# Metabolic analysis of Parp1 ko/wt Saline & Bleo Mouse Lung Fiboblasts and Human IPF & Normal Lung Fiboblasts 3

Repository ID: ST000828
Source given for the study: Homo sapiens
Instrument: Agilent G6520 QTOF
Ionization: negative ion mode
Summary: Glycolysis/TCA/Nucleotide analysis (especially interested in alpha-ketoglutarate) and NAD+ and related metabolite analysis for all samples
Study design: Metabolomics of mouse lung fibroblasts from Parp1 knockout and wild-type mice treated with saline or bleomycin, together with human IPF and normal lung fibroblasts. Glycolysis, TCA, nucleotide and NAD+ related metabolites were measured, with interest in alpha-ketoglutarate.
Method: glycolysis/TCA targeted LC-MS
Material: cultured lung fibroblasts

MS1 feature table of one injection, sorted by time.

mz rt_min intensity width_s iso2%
209.934 32.97 4.9e2 31 -
130.085 32.99 8.0e2 6 -
994.027 32.99 7.6e2 31 -
347.012 32.99 7.6e2 11 -
225.077 32.99 5.5e2 27 -
423.090 33.00 7.7e2 29 -
250.036 33.00 6.6e2 7 -
174.956 33.00 6.3e2 13 -
725.995 33.00 6.3e2 7 -
209.065 33.00 5.1e2 5 -
345.086 33.02 8.2e2 58 -
152.932 33.02 6.2e2 7 -
330.917 33.04 8.7e2 20 -
151.054 33.04 7.7e2 28 -
271.156 33.04 6.7e2 16 -
265.145 33.04 5.5e2 9 -
316.061 33.05 6.7e2 36 -
113.021 33.07 8.2e2 25 -
727.516 33.07 5.2e2 10 -
176.990 33.09 8.3e2 6 -
709.943 33.09 6.5e2 11 -
152.935 33.09 6.4e2 12 -
190.013 33.09 5.7e2 17 -
249.978 33.09 5.2e2 18 -
136.933 33.10 7.3e2 37 -
982.311 33.10 5.7e2 10 -
357.931 33.12 8.5e2 15 -
723.489 33.12 5.8e2 46 -
94.924 33.12 5.6e2 31 -
1031.014 33.14 1.1e3 127 -
330.921 33.14 8.0e2 6 -
715.972 33.15 1.2e3 34 -
176.987 33.15 1.1e3 23 -
969.006 33.15 1.1e3 9 -
299.003 33.15 9.0e2 19 -
387.013 33.15 7.8e2 11 -
325.015 33.15 7.6e2 33 -
345.011 33.15 6.9e2 24 -
242.175 33.15 6.5e2 47 -
1092.133 33.15 5.8e2 12 -
481.966 33.15 5.5e2 10 -
840.004 33.15 5.0e2 62 -
116.928 33.17 6.6e2 78 -
417.071 33.19 7.5e2 7 -
305.246 33.19 7.5e2 26 -
276.046 33.19 5.6e2 10 -
195.033 33.19 5.1e2 5 -
223.020 33.20 8.2e2 25 -
469.941 33.20 7.6e2 48 -
725.502 33.20 7.0e2 8 -
724.983 33.20 6.6e2 118 -
303.228 33.20 5.4e2 9 -
280.980 33.20 5.3e2 11 -
173.959 33.22 5.4e2 12 -
195.811 33.22 5.1e2 14 -
265.144 33.24 6.9e2 10 -
234.002 33.24 6.0e2 53 -
357.934 33.25 6.0e2 4 -
249.973 33.25 6.0e2 12 -
250.040 33.27 6.9e2 28 -
858.978 33.29 5.0e2 60 -
183.005 33.30 8.7e2 64 -
724.485 33.30 6.3e2 10 -
960.979 33.30 5.6e2 27 -
1010.012 33.30 5.4e2 12 -
1177.235 33.30 5.2e2 58 -
357.928 33.34 8.0e2 12 -
173.955 33.34 6.7e2 16 -
999.017 33.35 8.3e2 142 -
279.231 33.35 7.1e2 49 -
303.233 33.35 6.6e2 17 -
985.005 33.37 4.9e2 13 -
286.909 33.39 1.0e3 15 -
174.990 33.39 9.0e2 36 -
293.176 33.39 7.5e2 12 -
118.968 33.39 5.8e2 10 -
1006.985 33.39 5.1e2 19 -
121.032 33.42 1.1e3 12 -
271.087 33.42 6.3e2 7 -
262.065 33.44 8.5e2 21 -
435.079 33.44 7.2e2 8 -
417.074 33.45 8.6e2 17 -
725.505 33.47 8.0e2 17 -
298.999 33.47 6.9e2 5 -
271.083 33.47 6.5e2 11 -
142.017 33.47 5.8e2 10 -
234.001 33.47 5.3e2 10 -
158.081 33.49 5.4e2 28 -
1036.073 33.49 5.0e2 11 -
332.913 33.50 6.1e2 19 -
449.097 33.50 5.7e2 38 -
173.959 33.50 5.6e2 7 -
325.014 33.52 8.4e2 13 -
265.149 33.52 6.4e2 14 -
225.080 33.54 6.4e2 21 -
195.033 33.54 5.9e2 12 -
305.243 33.54 5.7e2 15 -
1008.001 33.57 1.0e3 53 -
796.021 33.57 9.1e2 101 -
345.090 33.57 7.0e2 23 -
195.903 33.57 5.7e2 37 -
223.020 33.57 5.6e2 7 -
299.004 33.59 8.7e2 11 -
417.076 33.59 8.4e2 7 -
249.975 33.59 6.4e2 36 -
303.231 33.59 4.9e2 19 -
250.038 33.60 7.5e2 11 -
1080.013 33.60 5.5e2 40 -
271.153 33.60 5.4e2 23 -
340.991 33.60 5.3e2 5 -
1036.059 33.60 5.2e2 23 -
174.989 33.62 7.9e2 16 -
709.939 33.62 7.6e2 54 -
727.542 33.62 5.4e2 4 -
305.248 33.64 7.9e2 25 -
312.910 33.64 6.4e2 13 -
271.158 33.64 6.4e2 17 -
262.059 33.64 5.6e2 12 -
253.218 33.65 1.1e3 39 -
177.042 33.65 7.5e2 7 -
357.931 33.67 6.8e2 44 -
174.955 33.67 6.5e2 25 -
209.934 33.69 6.1e2 19 -
286.099 33.70 6.2e2 10 -
185.153 33.70 5.8e2 40 -
279.228 33.70 5.5e2 16 -
276.048 33.70 5.4e2 9 -
171.101 33.72 7.7e2 12 -
138.020 33.74 5.2e2 16 -
481.961 33.75 5.7e2 23 -
176.986 33.77 1.1e3 10 -
724.489 33.77 7.7e2 28 -
725.516 33.77 6.6e2 10 -
608.099 33.77 6.5e2 28 -
711.970 33.77 5.0e2 10 -
271.083 33.79 6.7e2 9 -
303.235 33.79 5.5e2 9 -
325.017 33.80 7.7e2 12 -
332.916 33.80 5.0e2 16 -
347.010 33.82 8.2e2 41 -
250.037 33.82 6.8e2 7 -
312.906 33.82 6.8e2 15 -
242.175 33.82 5.9e2 7 -
142.020 33.82 5.5e2 13 -
209.071 33.84 6.9e2 14 -
989.017 33.84 5.4e2 13 -
984.992 33.84 5.2e2 35 -
265.146 33.85 7.1e2 25 -
999.017 33.87 7.7e2 51 -
1006.977 33.87 5.4e2 62 -
201.036 33.87 5.2e2 16 -
211.065 33.87 5.0e2 27 -
276.933 33.87 5.0e2 17 -
711.480 33.90 5.1e2 16 -
121.030 33.94 9.6e2 14 -
286.910 33.94 9.0e2 43 -
225.077 33.94 7.4e2 16 -
293.173 33.94 7.2e2 11 -
279.230 33.94 5.0e2 4 -
135.894 33.95 7.1e2 35 -
339.030 33.97 7.0e2 23 -
347.013 33.97 6.2e2 6 -
312.909 33.99 6.8e2 7 -
423.086 33.99 5.6e2 23 -
725.509 34.00 6.0e2 6 -
276.045 34.00 5.1e2 16 -
298.998 34.02 8.2e2 18 -
347.084 34.04 5.5e2 13 -
265.148 34.05 5.7e2 10 -
941.006 34.07 1.1e3 21 -
279.234 34.07 5.2e2 7 -
1007.993 34.09 1.1e3 11 -
423.090 34.09 7.7e2 47 -
293.177 34.09 7.4e2 20 -
757.972 34.09 7.3e2 14 -
347.007 34.09 6.4e2 13 -
312.905 34.09 6.3e2 13 -
195.030 34.09 5.9e2 8 -
1080.010 34.10 6.5e2 27 -
303.233 34.10 5.7e2 20 -
305.247 34.10 5.6e2 7 -
223.025 34.12 5.6e2 9 -
271.156 34.14 6.6e2 20 -
286.102 34.15 5.7e2 11 -
158.081 34.15 5.3e2 12 -
330.918 34.19 1.1e3 41 -
299.002 34.19 8.7e2 8 -
150.933 34.19 8.0e2 11 -
725.517 34.19 6.3e2 8 -
1005.006 34.19 5.4e2 34 -
968.994 34.20 6.7e2 12 -
174.956 34.20 5.0e2 8 -
279.230 34.20 5.0e2 11 -
177.039 34.22 7.7e2 23 -
151.050 34.22 6.9e2 17 -
265.146 34.25 5.5e2 34 -
181.009 34.25 5.5e2 10 -
274.054 34.27 9.8e2 5 -
312.907 34.27 8.4e2 16 -
209.934 34.27 6.3e2 13 -
